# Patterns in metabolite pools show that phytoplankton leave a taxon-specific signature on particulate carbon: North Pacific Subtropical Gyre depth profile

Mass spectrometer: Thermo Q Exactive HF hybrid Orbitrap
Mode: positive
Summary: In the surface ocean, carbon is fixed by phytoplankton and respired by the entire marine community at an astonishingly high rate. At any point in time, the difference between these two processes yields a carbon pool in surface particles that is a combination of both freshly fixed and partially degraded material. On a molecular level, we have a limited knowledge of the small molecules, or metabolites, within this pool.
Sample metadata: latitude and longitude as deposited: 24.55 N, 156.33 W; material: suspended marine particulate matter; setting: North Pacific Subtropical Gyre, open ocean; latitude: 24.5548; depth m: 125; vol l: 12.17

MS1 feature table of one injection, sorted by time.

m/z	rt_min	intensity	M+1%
187.119	2.19	2.6e4	-
227.176	2.19	5.0e4	-
142.053	2.19	4.1e4	-
180.575	2.19	3.1e4	-
217.097	2.20	3.2e4	-
265.155	2.20	2.7e4	-
203.139	2.21	1.5e5	-
171.101	2.22	2.9e4	-
229.107	2.23	7.5e4	-
338.181	2.23	3.6e4	-
157.086	2.23	3.5e4	-
211.097	2.23	2.7e4	-
90.948	2.23	3.7e4	-
149.978	2.23	3.1e4	-
294.191	2.24	8.0e4	-
266.160	2.24	6.2e4	-
269.100	2.24	4.6e4	-
180.575	2.24	3.5e4	-
360.163	2.24	2.7e4	-
249.133	2.25	9.0e4	-
214.116	2.25	4.3e4	-
180.575	2.26	2.7e4	-
262.202	2.27	3.6e4	-
127.050	2.28	1.0e5	-
180.574	2.30	3.1e4	-
136.062	2.31	2.8e5	-
245.186	2.31	1.4e5	13
360.178	2.32	2.8e4	-
127.050	2.33	1.1e5	-
171.102	2.33	2.8e4	-
147.099	2.33	1.3e5	-
180.575	2.33	2.7e4	-
214.115	2.35	5.0e4	-
164.126	2.35	3.1e4	-
101.108	2.35	3.8e4	-
134.094	2.36	6.3e4	-
436.764	2.36	4.7e4	-
222.657	2.36	2.9e4	-
594.446	2.36	2.8e4	-
164.101	2.36	1.3e5	-
197.123	2.36	1.0e5	-
133.086	2.36	7.2e4	-
163.117	2.36	6.6e4	-
179.112	2.36	3.5e4	-
196.017	2.36	2.6e4	-
245.136	2.36	2.5e4	-
166.136	2.37	1.9e5	-
180.120	2.37	5.1e4	-
121.095	2.37	3.3e4	-
181.128	2.37	2.5e5	12
123.056	2.37	1.2e5	-
164.126	2.37	1.1e5	-
160.072	2.37	2.7e4	-
110.522	2.38	4.5e4	-
146.094	2.38	3.6e4	-
399.347	2.38	2.7e4	-
116.107	2.39	8.3e4	-
167.549	2.39	2.8e4	-
283.171	2.39	2.5e4	-
211.131	2.39	2.1e5	10
135.117	2.39	1.2e5	-
231.128	2.39	2.5e4	-
153.128	2.40	9.6e4	-
189.149	2.40	3.9e5	9
139.982	2.40	5.5e4	-
118.123	2.40	2.7e4	-
157.086	2.41	3.0e4	-
105.070	2.41	2.7e4	-
347.168	2.42	6.0e4	-
151.092	2.42	3.8e4	-
156.949	2.42	2.8e4	-
197.097	2.42	2.7e4	-
136.062	2.42	1.9e5	-
169.122	2.42	5.5e4	-
115.039	2.42	2.8e4	-
246.650	2.43	3.2e4	-
288.181	2.43	2.8e4	-
183.989	2.43	2.7e4	-
265.155	2.43	6.6e4	-
123.044	2.44	3.7e4	-
151.112	2.44	2.9e4	-
136.062	2.45	1.7e5	-
213.283	2.45	4.1e4	-
214.900	2.45	4.0e4	-
190.072	2.46	4.4e4	-
221.129	2.46	3.1e4	-
259.152	2.47	4.9e4	-
292.176	2.47	3.0e4	-
171.102	2.47	2.9e4	-
93.070	2.48	2.7e4	-
123.117	2.48	4.4e4	-
118.069	2.49	4.5e4	-
299.258	2.49	2.9e4	-
213.078	2.49	2.6e4	-
130.061	2.50	8.5e4	-
177.055	2.51	2.7e4	-
152.057	2.51	6.2e4	-
213.283	2.51	3.3e4	-
359.134	2.52	3.7e4	-
161.056	2.52	4.1e4	-
176.103	2.55	3.9e4	-
113.108	2.55	3.0e5	-
144.113	2.55	2.0e5	-
118.050	2.55	1.1e5	-
156.113	2.55	6.4e4	-
100.087	2.56	2.8e5	-
146.093	2.56	6.4e4	-
201.135	2.56	2.5e4	-
245.186	2.56	1.3e5	15
295.165	2.56	6.2e4	-
700.352	2.56	3.9e4	-
131.118	2.58	2.6e4	-
171.101	2.59	2.5e4	-
290.160	2.60	2.2e5	15
136.062	2.60	1.6e5	-
127.050	2.60	1.0e5	-
180.575	2.61	3.7e4	-
206.067	2.61	3.3e4	-
168.175	2.62	3.0e4	-
129.102	2.66	1.6e5	-
104.035	2.67	5.6e4	-
153.066	2.68	3.2e4	-
136.062	2.69	1.4e5	-
259.165	2.70	5.5e4	-
213.284	2.71	3.9e4	-
214.900	2.71	3.8e4	-
303.142	2.73	2.0e5	12
298.186	2.73	1.0e5	-
159.113	2.73	4.0e4	-
99.075	2.73	3.6e4	-
361.147	2.73	2.1e5	17
281.160	2.73	1.2e5	-
326.218	2.73	9.4e4	-
339.165	2.73	4.8e4	-
171.102	2.73	2.5e4	-
171.138	2.74	1.9e5	-
211.131	2.74	8.4e4	-
356.192	2.75	1.2e5	18
384.223	2.75	9.5e4	-
339.682	2.75	2.9e4	-
444.163	2.75	2.6e4	-
118.069	2.76	4.3e4	-
110.522	2.76	4.3e4	-
123.044	2.76	2.8e4	-
388.254	2.78	6.9e4	-
371.228	2.78	4.3e4	-
393.210	2.78	3.8e4	-
416.286	2.78	2.9e4	-
189.149	2.80	1.1e5	-
372.223	2.81	6.5e4	-
214.115	2.81	4.6e4	-
295.165	2.81	3.8e4	-
377.179	2.82	1.0e5	-
400.254	2.82	4.5e4	-
110.522	2.83	3.3e4	-
213.283	2.83	3.0e4	-
214.900	2.83	2.8e4	-
136.062	2.84	2.2e5	-
141.959	2.84	1.9e5	-
143.082	2.84	1.3e5	-
127.050	2.84	1.1e5	-
152.082	2.84	5.0e4	-
133.097	2.85	2.0e5	-
142.061	2.85	5.2e4	-
355.196	2.86	5.7e4	-
227.201	2.86	2.9e4	-
365.217	2.86	2.6e4	-
313.128	2.88	5.2e4	-
402.234	2.88	2.6e4	-
110.522	2.89	4.8e4	-
134.045	2.89	1.2e5	-
167.549	2.89	2.9e4	-
213.078	2.91	2.8e4	-
191.129	2.91	2.6e4	-
361.147	2.92	1.3e5	18
194.104	2.92	2.6e4	-
447.347	2.92	1.8e5	-
163.071	2.92	9.4e4	-
356.192	2.92	7.8e4	-
384.223	2.92	7.3e4	-
248.051	2.92	6.8e4	-
259.148	2.92	4.0e4	-
184.540	2.92	3.9e4	-
109.522	2.92	2.5e4	-
170.093	2.93	1.7e5	-
145.097	2.93	1.2e5	-
106.050	2.93	1.0e5	-
130.134	2.93	9.5e4	-
155.093	2.93	9.2e4	-
166.098	2.93	8.1e4	-
117.103	2.93	6.7e4	-
185.140	2.93	5.9e4	-
137.108	2.93	3.7e4	-
213.135	2.93	2.9e4	-
157.061	2.93	2.5e4	-
213.284	2.94	4.6e4	-
175.071	2.94	4.5e4	-
214.900	2.94	4.3e4	-
153.077	2.94	4.3e4	-
96.056	2.94	4.1e4	-
